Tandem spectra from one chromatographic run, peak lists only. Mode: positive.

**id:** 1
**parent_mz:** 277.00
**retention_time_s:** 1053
 mass/charge    Rel. Int.
    217.8654          100
    235.1628           52

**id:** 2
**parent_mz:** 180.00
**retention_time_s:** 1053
 mass/charge    Rel. Int.
    108.0813          100

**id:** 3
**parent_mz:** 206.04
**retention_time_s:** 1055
 mass/charge    Rel. Int.
    149.0787          100
    160.0999           39

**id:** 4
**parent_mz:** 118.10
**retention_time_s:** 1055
 mass/charge    Rel. Int.
     55.9352            4
     57.9325            2
     58.0645          100
     59.0729           21
     59.9315           13
     61.9283           10
     71.9282            2
     72.9379           10
     76.9302           19
     89.9440            4

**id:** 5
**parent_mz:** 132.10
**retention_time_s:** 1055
 mass/charge    Rel. Int.
     61.9270           14
     62.9280          100
     72.9425            6
     90.9030            7
    102.9508           11
    103.9549           47

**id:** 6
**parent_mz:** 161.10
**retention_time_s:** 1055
 mass/charge    Rel. Int.
     56.9642           11
     65.0433           24
     91.0541          100
    102.0462           23
    115.0484           64
    117.0715           16
    133.0585           39
    143.0805           36
    161.1035           90

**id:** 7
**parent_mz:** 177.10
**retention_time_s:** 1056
 mass/charge    Rel. Int.
     79.0591            9
     91.0505           10
     91.0606            7
     93.0712           35
     94.8937           13
     94.8998           24
    105.0713            4
    115.0550            7
    119.0823            7
    121.0264           34
    121.1025           28
    135.1178            4
    135.9253           77
    149.0234          100
    159.0829           35

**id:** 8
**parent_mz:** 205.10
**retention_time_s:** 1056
 mass/charge    Rel. Int.
     67.0514           25
    123.0755          100
    123.0849           67
    149.0236           73

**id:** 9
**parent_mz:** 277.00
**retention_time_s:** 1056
 mass/charge    Rel. Int.
    161.0888          100
    179.1065           70
    231.1729           40
    259.0886           85

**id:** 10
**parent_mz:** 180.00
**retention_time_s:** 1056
 mass/charge    Rel. Int.
     97.8921           48
    108.0826          100

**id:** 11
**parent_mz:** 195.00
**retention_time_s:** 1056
 mass/charge    Rel. Int.
     50.0139            2
     65.0403           14
     67.0601            5
     77.0394           31
     81.0674            9
     91.0558            5
     93.0298           14
     95.0482           69
    121.0283           71
    121.0948            3
    123.0798            9
    135.1208            8
    149.0605           37
    163.0769           21
    167.0710          100
    177.0937            6

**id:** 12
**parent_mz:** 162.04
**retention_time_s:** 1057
 mass/charge    Rel. Int.
     70.0642           34
     73.0279          100
     98.9595           20
     99.9692           13
    115.9657           11
    116.0692           72
    120.0846            4
    146.0927           36
    147.0987           20

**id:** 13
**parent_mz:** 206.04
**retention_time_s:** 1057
 mass/charge    Rel. Int.
     73.0295          100

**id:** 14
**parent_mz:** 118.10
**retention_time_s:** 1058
 mass/charge    Rel. Int.
     55.9321            2
     58.0645          100
     59.0728           21
     59.9299           10
     61.9263           12
     71.9271            8
     72.9371           18
     76.9318           13
     89.9336            2
     89.9450            1

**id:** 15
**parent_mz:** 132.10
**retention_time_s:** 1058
 mass/charge    Rel. Int.
     61.9265            5
     62.9292          100
     72.9290            7
     73.9366            7
     90.9027            3
     90.9088            5
    103.9530           12
    103.9591           16

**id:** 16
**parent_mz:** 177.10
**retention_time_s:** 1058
 mass/charge    Rel. Int.
     65.0379           49
     67.0534            5
     77.0370           43
     79.0519           24
     91.0522           39
     93.0668            5
     94.8971           92
    109.0950           17
    121.0261           24
    121.1052           51
    135.1155           10
    135.9251          100
    149.0214           51

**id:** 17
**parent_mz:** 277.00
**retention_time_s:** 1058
 mass/charge    Rel. Int.
     57.0700           11
    133.0734           35
    217.8614          100

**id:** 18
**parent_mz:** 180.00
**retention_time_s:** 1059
 mass/charge    Rel. Int.
    108.0791          100

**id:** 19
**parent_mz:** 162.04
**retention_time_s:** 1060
 mass/charge    Rel. Int.
     57.9367            4
     70.0654           23
     70.0715            5
     72.0454           22
     73.0273          100
     88.0748           23
     92.0539            3
     99.9657           11
    116.0687           65
    146.0997           23

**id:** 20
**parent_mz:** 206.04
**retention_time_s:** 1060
 mass/charge    Rel. Int.
    131.0807          100
    178.0378           39

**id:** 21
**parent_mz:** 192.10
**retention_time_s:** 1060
 mass/charge    Rel. Int.
    105.0697           13
    119.0483          100

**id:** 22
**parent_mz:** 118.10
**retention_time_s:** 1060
 mass/charge    Rel. Int.
     55.9344            6
     58.0645          100
     59.0707           21
     59.0781            6
     59.9299           11
     61.9265            5
     71.9321            5
     72.0800            1
     72.9367            8
     76.9343           27
     89.9425            2

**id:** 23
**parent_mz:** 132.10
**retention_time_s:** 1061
 mass/charge    Rel. Int.
     62.9281          100
     63.9265           28
     90.9014           32
    103.9553           33

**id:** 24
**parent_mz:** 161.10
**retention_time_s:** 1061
 mass/charge    Rel. Int.
     65.0364            8
     77.0357            9
     77.0413            7
     81.0691            9
     91.0533           44
    105.0679           16
    115.0489           29
    117.0716           21
    127.0543           13
    128.0605            9
    131.0864           23
    133.0650           43
    146.0858           35
    161.0960          100

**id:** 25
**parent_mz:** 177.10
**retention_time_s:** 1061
 mass/charge    Rel. Int.
     57.9416            9
     59.9294           15
     65.0368           40
     67.0515           23
     77.0357            7
     79.0559           37
     91.0531           43
     93.0675           42
     94.8988          100
     95.0891            4
    107.0913            8
    121.0284           18
    121.0993           13
    131.0853           25
    135.9206           56
    135.9312           30
    149.0206           63
    159.0838           25

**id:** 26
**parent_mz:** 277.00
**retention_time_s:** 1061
 mass/charge    Rel. Int.
     91.0504           68
    119.0468           52
    199.0318          100
    209.0011           34

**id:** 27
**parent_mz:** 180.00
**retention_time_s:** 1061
 mass/charge    Rel. Int.
     91.0557           81
    138.9195          100

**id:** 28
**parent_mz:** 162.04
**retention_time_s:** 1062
 mass/charge    Rel. Int.
     57.9419            5
     70.0630            6
     73.0281          100
    116.0677           48
    146.0937           24
    147.1086            5

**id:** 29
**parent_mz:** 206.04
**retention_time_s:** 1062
 mass/charge    Rel. Int.
     73.0332           23
    160.0890           50
    160.0965          100

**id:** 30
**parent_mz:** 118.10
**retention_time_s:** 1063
 mass/charge    Rel. Int.
     55.9323            5
     58.0649          100
     59.0738           24
     59.9316           18
     61.9284           16
     71.9277            5
     72.9347           12
     76.9310           16
     89.9329           10

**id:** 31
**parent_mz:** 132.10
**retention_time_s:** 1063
 mass/charge    Rel. Int.
     61.9279            2
     62.9292          100
     72.9259            4
     90.8972            7
     90.9029            2
    102.9525            2
    103.9540           44

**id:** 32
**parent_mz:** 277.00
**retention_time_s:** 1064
 mass/charge    Rel. Int.
    171.1135           44
    185.0405           46
    217.8486          100

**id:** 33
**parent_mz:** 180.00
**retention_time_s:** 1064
 mass/charge    Rel. Int.
     73.0280          100
    108.0814           54

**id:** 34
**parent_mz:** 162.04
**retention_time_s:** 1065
 mass/charge    Rel. Int.
     57.9365            3
     58.9422            3
     70.0675           17
     72.0420           10
     73.0279           85
     77.0379           10
     98.9592           17
     99.9681           11
    116.0706          100
    118.0704           12
    146.0993           36

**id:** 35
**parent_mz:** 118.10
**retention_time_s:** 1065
 mass/charge    Rel. Int.
     55.9353            1
     58.0648          100
     59.0744           21
     59.9301           18
     61.9277           11
     71.9267            4
     72.9365           15
     76.9319           10
     89.9395           12

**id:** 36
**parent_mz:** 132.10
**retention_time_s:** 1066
 mass/charge    Rel. Int.
     61.9284            9
     62.9289          100
     72.9319           14
     73.9365            7
     90.9001           25
    103.9582           75

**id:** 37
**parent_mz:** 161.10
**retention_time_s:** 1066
 mass/charge    Rel. Int.
     57.9327           33
     91.0531           73
    103.0516          100
    105.0700           11
    117.0717           59
    133.0688           57
    133.1057           38
    145.0706           13
    146.0831           26

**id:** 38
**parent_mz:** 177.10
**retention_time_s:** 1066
 mass/charge    Rel. Int.
     57.9322            3
     59.0490            6
     59.9311            9
     94.8987           78
     98.9589           23
    107.0522            8
    107.0882            6
    115.0572           16
    135.9258          100
    149.0198           30
    159.0758            7

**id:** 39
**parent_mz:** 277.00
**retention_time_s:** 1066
 mass/charge    Rel. Int.
     91.0500          100

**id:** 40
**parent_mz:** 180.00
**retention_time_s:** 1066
 mass/charge    Rel. Int.
    180.0657           27
    180.1017          100

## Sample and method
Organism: Mus musculus
Acquired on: ABI Sciex 5600 TripleTOF
Study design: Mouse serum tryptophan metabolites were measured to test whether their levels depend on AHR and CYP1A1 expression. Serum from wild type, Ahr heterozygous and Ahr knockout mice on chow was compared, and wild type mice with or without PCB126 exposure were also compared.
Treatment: none (chow diet)
Material: serum
Genotype: wild type
Run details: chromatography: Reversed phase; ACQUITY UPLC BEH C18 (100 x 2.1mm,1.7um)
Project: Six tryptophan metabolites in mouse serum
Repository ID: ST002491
